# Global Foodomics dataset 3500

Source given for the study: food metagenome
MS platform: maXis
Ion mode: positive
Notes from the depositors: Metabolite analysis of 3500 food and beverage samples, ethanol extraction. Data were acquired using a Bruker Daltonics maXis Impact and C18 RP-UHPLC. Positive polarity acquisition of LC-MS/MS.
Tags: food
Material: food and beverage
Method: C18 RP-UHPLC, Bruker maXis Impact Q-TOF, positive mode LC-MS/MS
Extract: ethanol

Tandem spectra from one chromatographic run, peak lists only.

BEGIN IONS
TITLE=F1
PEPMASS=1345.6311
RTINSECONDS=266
577.377 9
417.334 13
416.322 30
415.321 100
401.344 10
295.103 11
273.223 6
259.082 5
END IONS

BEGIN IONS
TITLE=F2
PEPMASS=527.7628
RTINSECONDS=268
527.764 100
457.208 3
415.342 4
414.340 10
145.102 3
145.052 4
END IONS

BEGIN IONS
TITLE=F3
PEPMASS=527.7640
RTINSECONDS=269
527.767 100
479.145 6
472.228 5
461.738 5
457.202 6
414.339 16
145.050 5
END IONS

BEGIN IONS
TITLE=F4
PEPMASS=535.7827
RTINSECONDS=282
535.779 100
527.276 7
526.768 7
457.707 6
457.203 5
431.370 4
430.369 12
145.053 4
END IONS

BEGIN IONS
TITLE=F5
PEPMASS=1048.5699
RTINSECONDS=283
1048.569 100
END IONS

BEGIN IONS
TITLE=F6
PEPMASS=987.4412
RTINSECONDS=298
987.443 100
163.062 5
END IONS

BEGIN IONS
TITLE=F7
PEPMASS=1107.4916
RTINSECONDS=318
1107.495 59
1104.480 8
1104.231 12
1103.985 10
1103.724 10
1103.484 11
1102.964 12
1102.732 8
1079.465 8
1079.231 12
1078.974 21
1078.730 13
1074.717 8
1071.736 8
272.162 12
254.151 10
229.156 42
215.139 11
211.182 14
199.183 8
187.145 17
171.113 29
144.122 8
143.119 72
136.076 48
117.075 10
116.072 100
86.099 39
END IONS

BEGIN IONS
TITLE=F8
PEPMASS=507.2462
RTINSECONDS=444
507.247 100
461.208 15
325.211 6
245.019 4
227.007 12
205.025 3
198.971 3
170.980 39
142.950 4
124.939 11
END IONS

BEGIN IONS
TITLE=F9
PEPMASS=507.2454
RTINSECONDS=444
507.247 100
479.208 5
462.210 6
461.202 10
245.017 4
227.007 10
170.981 50
124.939 12
END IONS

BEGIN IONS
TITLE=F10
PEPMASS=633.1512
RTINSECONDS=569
633.149 100
597.409 5
357.068 5
END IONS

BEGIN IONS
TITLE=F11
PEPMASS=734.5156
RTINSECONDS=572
734.521 100
184.075 15
END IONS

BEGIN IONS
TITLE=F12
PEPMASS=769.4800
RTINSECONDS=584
769.482 100
519.289 6
491.255 5
325.212 10
195.003 10
184.075 5
END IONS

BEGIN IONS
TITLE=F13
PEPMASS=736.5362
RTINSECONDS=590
736.533 100
733.544 5
184.071 5
END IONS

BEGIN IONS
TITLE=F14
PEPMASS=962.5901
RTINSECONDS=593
962.590 100
799.533 2
737.537 2
736.531 3
684.368 3
683.359 8
682.344 2
681.346 6
END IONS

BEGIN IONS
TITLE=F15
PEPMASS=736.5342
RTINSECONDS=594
736.534 100
482.307 1
END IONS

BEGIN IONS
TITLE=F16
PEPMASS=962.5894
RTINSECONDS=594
962.590 100
799.527 3
738.543 1
737.535 6
736.537 13
685.367 1
684.363 2
683.357 9
682.352 3
681.350 10
END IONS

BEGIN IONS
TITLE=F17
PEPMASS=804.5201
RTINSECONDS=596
758.524 5
738.542 20
737.536 55
736.534 100
END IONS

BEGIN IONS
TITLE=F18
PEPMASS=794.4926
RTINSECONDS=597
738.543 17
737.536 46
736.533 100
END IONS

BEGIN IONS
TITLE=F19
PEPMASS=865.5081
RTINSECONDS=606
799.525 15
798.522 65
797.519 100
559.285 6
520.298 4
519.289 11
END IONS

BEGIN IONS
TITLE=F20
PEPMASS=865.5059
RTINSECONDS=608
799.526 12
798.521 54
797.519 100
559.285 5
519.291 10
END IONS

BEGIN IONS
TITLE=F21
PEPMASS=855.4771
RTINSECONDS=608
799.520 14
798.521 62
797.518 100
519.294 8
END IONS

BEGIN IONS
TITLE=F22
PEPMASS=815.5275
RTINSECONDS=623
815.528 100
745.463 3
461.246 2
377.267 8
END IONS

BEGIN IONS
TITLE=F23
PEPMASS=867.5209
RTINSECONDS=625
801.541 13
800.536 53
799.532 100
521.308 4
519.292 5
END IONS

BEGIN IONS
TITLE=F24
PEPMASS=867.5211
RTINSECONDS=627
801.533 12
800.536 58
799.533 100
521.312 5
519.295 5
END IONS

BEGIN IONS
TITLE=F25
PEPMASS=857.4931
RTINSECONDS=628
801.543 13
800.534 52
799.534 100
519.286 5
END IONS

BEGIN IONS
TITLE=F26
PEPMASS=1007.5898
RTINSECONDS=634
941.611 17
940.604 62
939.602 100
END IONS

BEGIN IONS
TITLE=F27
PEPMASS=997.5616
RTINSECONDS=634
942.622 5
941.613 19
940.610 57
939.600 100
769.482 5
END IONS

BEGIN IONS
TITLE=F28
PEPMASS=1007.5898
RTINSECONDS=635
942.609 7
941.606 22
940.608 63
939.599 100
837.515 5
END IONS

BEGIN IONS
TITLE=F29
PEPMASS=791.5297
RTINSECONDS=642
791.531 100
226.953 6
216.922 6
END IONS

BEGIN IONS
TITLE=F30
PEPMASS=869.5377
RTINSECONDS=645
803.555 10
802.553 59
801.550 100
521.310 9
END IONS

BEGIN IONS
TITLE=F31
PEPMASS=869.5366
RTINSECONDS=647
804.558 4
803.557 19
802.553 67
801.548 100
521.311 12
END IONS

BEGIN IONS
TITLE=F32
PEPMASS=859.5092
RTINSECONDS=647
803.556 14
802.554 43
801.551 100
521.302 7
END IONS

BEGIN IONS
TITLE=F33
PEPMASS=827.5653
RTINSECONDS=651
827.565 100
770.477 5
769.470 9
549.328 6
519.295 6
226.950 6
216.925 8
216.001 5
END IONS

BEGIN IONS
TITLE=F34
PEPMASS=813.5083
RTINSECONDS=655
813.513 100
810.701 6
745.467 5
744.458 6
743.470 11
558.274 6
557.269 8
533.276 12
END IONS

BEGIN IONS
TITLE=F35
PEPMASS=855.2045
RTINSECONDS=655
855.207 100
853.573 4
357.066 3
356.073 5
355.072 4
317.880 3
END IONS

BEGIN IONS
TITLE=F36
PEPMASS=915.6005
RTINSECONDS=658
915.603 100
748.473 3
745.468 5
659.360 8
226.957 3
END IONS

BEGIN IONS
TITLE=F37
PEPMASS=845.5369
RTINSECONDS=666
779.552 14
778.554 57
777.551 100
521.313 6
END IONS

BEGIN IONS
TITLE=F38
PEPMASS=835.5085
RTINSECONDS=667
779.558 11
778.552 57
777.547 100
769.477 5
END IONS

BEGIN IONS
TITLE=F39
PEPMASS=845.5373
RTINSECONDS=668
780.555 6
779.561 14
778.550 54
777.550 100
521.310 5
END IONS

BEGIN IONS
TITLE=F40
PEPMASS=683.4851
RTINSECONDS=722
617.503 10
616.498 57
615.496 100
END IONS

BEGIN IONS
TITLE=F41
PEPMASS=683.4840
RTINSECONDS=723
617.503 8
616.501 41
615.497 100
END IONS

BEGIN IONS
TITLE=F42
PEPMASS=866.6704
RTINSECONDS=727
866.669 100
864.630 4
863.491 8
266.087 5
264.071 8
226.952 9
END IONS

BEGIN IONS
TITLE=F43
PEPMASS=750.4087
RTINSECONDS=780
747.486 7
712.385 17
711.381 50
710.388 39
709.382 100
148.997 6
END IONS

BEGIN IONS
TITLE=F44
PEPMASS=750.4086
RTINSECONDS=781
748.493 4
747.487 14
713.389 5
712.384 25
711.381 60
710.386 65
709.383 100
226.953 6
148.996 7
END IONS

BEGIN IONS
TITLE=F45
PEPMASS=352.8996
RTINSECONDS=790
295.169 4
270.059 10
268.061 11
254.140 5
231.145 8
230.142 100
172.088 6
149.089 4
148.087 46
124.089 26
90.980 4
END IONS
